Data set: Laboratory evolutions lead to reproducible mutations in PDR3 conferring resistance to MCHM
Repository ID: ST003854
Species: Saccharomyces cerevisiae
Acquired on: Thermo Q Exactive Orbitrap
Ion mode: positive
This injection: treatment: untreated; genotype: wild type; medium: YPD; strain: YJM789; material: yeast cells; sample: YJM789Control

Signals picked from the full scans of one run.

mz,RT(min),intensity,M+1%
143.106,2.85,1.5e6,-
394.692,2.85,1.1e6,44
194.601,2.85,1.1e6,-
393.212,2.85,8.6e5,-
224.132,2.85,7.6e5,-
718.345,2.85,7.5e5,83
532.760,2.85,6.5e5,-
273.156,2.85,6.0e5,-
295.630,2.85,5.6e5,-
245.125,2.85,5.5e5,-
428.730,2.85,5.2e5,-
214.130,2.85,5.1e5,-
359.171,2.85,3.9e5,-
475.247,2.85,3.5e5,-
110.015,2.85,2.9e5,-
238.117,2.85,2.6e5,-
356.691,2.86,2.1e6,41
187.606,2.86,1.6e6,-
549.776,2.86,1.4e6,54
387.691,2.86,1.4e6,33
131.579,2.86,1.3e6,-
521.763,2.86,1.2e6,56
209.606,2.86,1.2e6,-
253.117,2.86,1.1e6,23
171.082,2.86,1.1e6,-
158.087,2.86,1.0e6,-
352.664,2.86,1.0e6,-
188.614,2.86,8.9e5,-
294.168,2.86,8.7e5,-
629.800,2.86,8.4e5,59
586.270,2.86,6.6e5,69
231.122,2.86,6.1e5,-
186.124,2.86,5.9e5,-
203.103,2.86,5.6e5,-
166.600,2.86,4.8e5,-
148.089,2.86,4.1e5,-
417.691,2.86,3.7e5,-
258.145,2.86,3.3e5,-
144.090,2.86,3.0e5,-
160.085,2.87,2.3e6,-
129.103,2.87,1.7e6,-
439.728,2.87,1.7e6,42
248.137,2.87,1.6e6,-
305.182,2.87,1.4e6,-
262.151,2.87,1.0e6,-
189.106,2.87,8.5e5,-
260.112,2.87,8.3e5,-
145.085,2.87,8.2e5,-
275.125,2.87,7.0e5,-
274.127,2.87,6.8e5,-
110.016,2.87,6.8e5,-
319.162,2.87,6.4e5,-
289.162,2.87,6.0e5,-
323.164,2.87,4.6e5,-
260.124,2.87,4.6e5,-
415.206,2.87,4.3e5,-
393.194,2.87,4.2e5,-
542.294,2.87,3.4e5,-
426.720,2.89,2.4e6,41
343.677,2.89,2.1e6,33
301.649,2.89,2.0e6,23
416.196,2.89,1.3e6,42
524.763,2.89,1.2e6,49
266.161,2.89,1.2e6,-
473.716,2.89,1.1e6,-
195.603,2.89,8.8e5,-
473.218,2.89,6.6e5,-
118.078,2.89,6.1e5,-
324.651,2.89,6.1e5,-
246.109,2.89,6.0e5,-
134.086,2.89,5.7e5,-
175.108,2.89,4.8e5,-
215.619,2.89,4.0e5,-
138.568,2.89,3.5e5,-
196.101,2.89,3.0e5,-
351.675,2.90,2.3e6,31
131.082,2.90,2.1e6,-
90.508,2.90,2.0e6,-
94.046,2.90,2.0e6,-
261.156,2.90,1.8e6,-
532.269,2.90,1.7e6,50
262.123,2.90,1.4e6,-
448.215,2.90,7.1e5,-
574.284,2.90,5.8e5,-
588.274,2.90,5.6e5,-
230.612,2.90,5.5e5,-
280.638,2.90,5.0e5,-
160.090,2.90,4.6e5,-
419.164,2.90,4.4e5,-
450.713,2.90,4.4e5,-
331.800,2.90,4.3e5,-
513.747,2.90,4.0e5,-
323.644,2.90,3.8e5,-
151.595,2.90,3.7e5,-
256.645,2.90,3.2e5,-
230.132,2.90,2.9e5,-
359.522,2.90,2.2e5,-
498.741,2.91,1.9e6,41
110.016,2.91,1.7e6,-
146.087,2.91,1.2e6,-
527.880,2.91,1.1e6,70
380.683,2.91,1.1e6,29
396.162,2.91,1.1e6,-
340.472,2.91,1.0e6,-
129.536,2.91,9.6e5,-
396.412,2.91,9.3e5,-
434.200,2.91,8.2e5,-
419.215,2.91,7.9e5,38
252.127,2.91,7.9e5,-
344.667,2.91,6.0e5,-
201.603,2.91,5.7e5,-
420.209,2.91,4.6e5,-
182.977,2.91,4.3e5,-
369.662,2.91,4.2e5,-
510.204,2.91,3.9e5,-
223.124,2.91,3.7e5,-
97.040,2.91,1.7e5,-
369.693,2.93,1.6e6,37
462.863,2.93,1.2e6,70
447.725,2.93,1.1e6,-
464.231,2.93,1.1e6,36
347.399,2.93,1.1e6,-
437.699,2.93,1.1e6,50
451.712,2.93,8.7e5,-
347.650,2.93,7.8e5,-
123.056,2.93,6.6e5,-
515.233,2.93,5.0e5,-
291.167,2.93,4.9e5,-
339.648,2.93,4.8e5,-
523.724,2.93,3.5e5,-
203.601,2.93,2.4e5,-
266.628,2.94,1.9e6,-
365.672,2.94,1.4e6,35
383.486,2.94,8.3e5,-
458.704,2.94,7.6e5,57
181.606,2.94,5.3e5,-
574.726,2.94,4.8e5,-
415.704,2.94,4.8e5,-
345.165,2.94,4.7e5,-
266.640,2.94,4.5e5,-
256.159,2.94,4.3e5,-
182.977,2.94,4.3e5,-
349.172,2.94,4.2e5,-
308.881,2.94,3.8e5,-
274.106,2.94,3.0e5,-
237.127,2.94,2.4e5,-
383.696,2.95,2.2e6,46
589.795,2.95,1.9e6,54
88.510,2.95,1.5e6,-
279.648,2.95,8.9e5,-
512.247,2.95,8.3e5,-
335.156,2.95,8.2e5,-
188.595,2.95,7.7e5,-
431.189,2.95,5.6e5,-
683.822,2.95,3.7e5,-
314.159,2.95,3.1e5,-
232.962,2.95,1.5e5,-
90.508,2.97,2.2e6,-
110.017,2.97,2.1e6,-
558.750,2.97,1.9e6,61
504.250,2.97,1.7e6,43
718.824,2.97,1.7e6,70
329.164,2.97,1.5e6,30
378.188,2.97,1.5e6,35
404.670,2.97,1.4e6,40
497.526,2.97,9.4e5,80
373.396,2.97,7.6e5,-
400.201,2.97,7.1e5,-
373.647,2.97,6.6e5,-
308.159,2.97,6.6e5,-
192.585,2.97,5.2e5,-
536.750,2.97,4.0e5,-
523.232,2.97,3.5e5,-
282.911,2.97,3.2e5,-
184.990,2.97,2.7e5,-
154.985,2.97,2.5e5,-
154.996,2.97,2.3e5,-
262.173,2.97,1.4e5,-
495.580,2.98,1.4e6,77
347.157,2.98,1.4e6,-
472.228,2.98,8.1e5,-
288.635,2.98,7.1e5,-
514.742,2.98,6.8e5,-
377.660,2.98,6.3e5,-
390.809,2.98,5.2e5,-
159.009,2.98,2.9e5,-
113.518,2.98,2.6e5,-
208.971,2.98,1.9e5,-
116.525,2.98,1.7e5,-
142.961,2.98,1.6e5,-
103.132,2.98,1.5e5,-
217.105,2.98,1.5e5,-
63.045,2.98,1.4e5,-
145.035,2.98,1.3e5,-
365.180,2.99,1.0e6,-
330.670,2.99,6.1e5,-
117.028,2.99,4.9e5,-
545.735,2.99,4.0e5,-
296.140,2.99,3.3e5,-
489.705,2.99,3.0e5,-
234.132,2.99,3.0e5,-
474.700,2.99,2.6e5,-
81.521,3.01,2.2e6,-
144.982,3.01,1.8e6,-
138.495,3.01,1.7e6,-
544.747,3.01,1.5e6,62
607.774,3.01,1.5e6,56
459.712,3.01,1.3e6,44
234.948,3.01,9.3e5,-
91.505,3.01,9.0e5,-
423.702,3.01,8.6e5,-
275.974,3.01,6.7e5,-
381.473,3.01,4.7e5,-
343.170,3.01,2.8e5,-
174.592,3.01,2.0e5,-
215.980,3.01,1.5e5,-
125.530,3.01,1.5e5,-
260.002,3.01,1.1e5,-
500.912,3.02,1.6e6,78
133.033,3.02,6.8e5,-
330.775,3.02,5.4e5,-
424.704,3.02,4.3e5,-
61.042,3.02,4.0e5,-
295.151,3.02,3.6e5,-
495.659,3.02,3.0e5,-
199.976,3.02,2.4e5,-
110.028,3.02,2.1e5,-
176.123,3.02,1.8e5,-
276.180,3.02,1.6e5,-
133.521,3.02,1.4e5,-
334.872,3.02,1.3e5,-
605.551,3.03,4.9e5,62
546.240,3.03,2.1e5,-
80.050,3.03,1.8e5,-
547.399,3.03,1.7e5,-
549.247,3.05,9.8e5,99
256.645,3.05,6.4e5,-
454.415,3.05,3.8e5,-
254.817,3.05,3.2e5,-
189.980,3.05,1.6e5,-
102.092,3.05,1.6e5,-
405.727,3.06,1.3e6,51
320.674,3.06,2.4e5,-
132.032,3.07,1.1e6,-
395.855,3.07,1.0e6,45
203.614,3.07,2.2e5,-
306.191,3.07,1.7e5,-
118.123,3.07,1.6e5,-
130.098,3.07,1.6e5,-
144.066,3.07,1.5e5,-
92.504,3.09,1.2e6,-
236.957,3.09,1.2e6,-
142.991,3.09,7.7e5,-
92.007,3.09,5.7e5,-
70.992,3.09,5.3e5,-
154.501,3.09,5.0e5,-
93.504,3.09,4.5e5,-
249.458,3.09,3.3e5,-
236.948,3.09,3.0e5,-
176.492,3.09,2.9e5,-
92.005,3.09,2.7e5,-
208.477,3.09,2.5e5,-
155.499,3.09,2.4e5,-
279.970,3.09,2.4e5,-
255.805,3.09,2.2e5,-
743.033,3.09,2.2e5,-
103.038,3.09,1.8e5,-
256.176,3.09,1.8e5,-
151.097,3.09,1.5e5,-
95.044,3.10,2.3e6,-
330.916,3.10,2.3e6,-
140.996,3.10,2.2e6,-
198.018,3.10,2.2e6,-
121.024,3.10,2.2e6,-
143.959,3.10,2.1e6,-
115.964,3.10,2.0e6,-
69.994,3.10,2.0e6,-
91.006,3.10,2.0e6,-
134.530,3.10,1.7e6,-
182.022,3.10,1.4e6,-
207.018,3.10,1.4e6,-
113.519,3.10,1.4e6,-
123.049,3.10,1.3e6,-
157.989,3.10,1.2e6,-
491.547,3.10,1.0e6,71
152.047,3.10,1.0e6,-
227.010,3.10,8.6e5,-
98.962,3.10,8.4e5,-
160.984,3.10,7.9e5,-
134.032,3.10,7.7e5,-
145.955,3.10,7.6e5,-
143.981,3.10,7.6e5,-
117.960,3.10,7.0e5,-
230.005,3.10,7.0e5,-
200.013,3.10,7.0e5,-
302.921,3.10,6.8e5,-
501.577,3.10,6.7e5,83
334.912,3.10,6.4e5,-
199.016,3.10,6.3e5,-
184.018,3.10,6.0e5,-
187.981,3.10,5.9e5,-
153.045,3.10,5.9e5,-
207.477,3.10,5.4e5,-
277.974,3.10,5.2e5,-
169.484,3.10,4.8e5,-
289.889,3.10,4.6e5,-
209.013,3.10,4.5e5,-
238.953,3.10,4.3e5,-
203.992,3.10,4.0e5,-
120.528,3.10,4.0e5,-
331.913,3.10,3.9e5,-
139.496,3.10,3.7e5,-
171.978,3.10,3.7e5,-
266.968,3.10,3.5e5,-
144.957,3.10,3.2e5,-
100.957,3.10,3.0e5,-
118.028,3.10,2.9e5,-
114.518,3.10,2.9e5,-
181.993,3.10,2.5e5,-
222.487,3.10,2.5e5,-
147.971,3.10,2.5e5,-
165.991,3.10,2.2e5,-
259.988,3.10,2.0e5,-
159.987,3.10,1.9e5,-
239.149,3.10,1.6e5,-
98.014,3.11,1.1e6,-
77.999,3.11,9.5e5,-
410.522,3.11,9.1e5,50
332.911,3.11,5.8e5,-
92.007,3.11,5.7e5,-
120.524,3.11,4.7e5,-
262.153,3.11,3.9e5,-
175.014,3.11,3.9e5,-
101.509,3.11,3.6e5,-
108.518,3.11,3.2e5,-
306.892,3.11,3.2e5,-
396.237,3.11,2.8e5,-
215.984,3.11,2.2e5,-
89.003,3.11,1.4e5,-
153.994,3.13,1.7e6,-
155.991,3.13,1.0e6,-
257.465,3.13,8.4e5,30
326.920,3.13,5.9e5,-
170.985,3.13,4.9e5,-
222.017,3.13,4.5e5,-
111.969,3.13,4.2e5,-
199.996,3.13,4.1e5,-
119.025,3.13,3.9e5,-
294.147,3.13,3.8e5,-
115.059,3.13,3.5e5,-
247.943,3.13,2.8e5,-
67.997,3.13,2.2e5,-
137.000,3.13,1.8e5,-
364.342,3.13,1.7e5,-
61.048,3.13,1.6e5,-
167.982,3.13,1.4e5,-
90.009,3.14,2.2e6,-
99.014,3.14,1.9e6,-
131.035,3.14,1.9e6,-
89.009,3.14,1.6e6,-
108.016,3.14,1.4e6,-
287.889,3.14,1.1e6,-
153.501,3.14,9.1e5,-
129.959,3.14,7.1e5,-
130.035,3.14,6.9e5,-
180.022,3.14,5.7e5,-
327.919,3.14,5.6e5,-
304.892,3.14,5.4e5,-
97.969,3.14,5.4e5,-
157.006,3.14,4.5e5,-
206.477,3.14,4.4e5,-
90.006,3.14,4.0e5,-
194.022,3.14,4.0e5,-
223.015,3.14,3.7e5,-
140.962,3.14,3.5e5,-
155.987,3.14,3.4e5,-
200.974,3.14,3.3e5,-
112.967,3.14,3.2e5,-
300.921,3.14,3.0e5,-
112.039,3.14,2.8e5,-
200.996,3.14,2.8e5,-
96.961,3.14,2.8e5,-
298.964,3.14,2.7e5,-
178.562,3.14,2.7e5,-
195.020,3.14,2.5e5,-
216.124,3.14,2.5e5,-
103.070,3.14,2.4e5,-
131.975,3.14,2.1e5,-
208.971,3.14,2.1e5,-
380.887,3.14,1.8e5,-
82.538,3.15,2.3e6,-
169.978,3.15,2.1e6,-
138.995,3.15,1.9e6,-
296.966,3.15,1.7e6,-
152.036,3.15,1.4e6,-
170.041,3.15,1.4e6,-
115.558,3.15,1.4e6,-
95.546,3.15,9.4e5,-
99.010,3.15,9.2e5,-
115.059,3.15,8.3e5,-
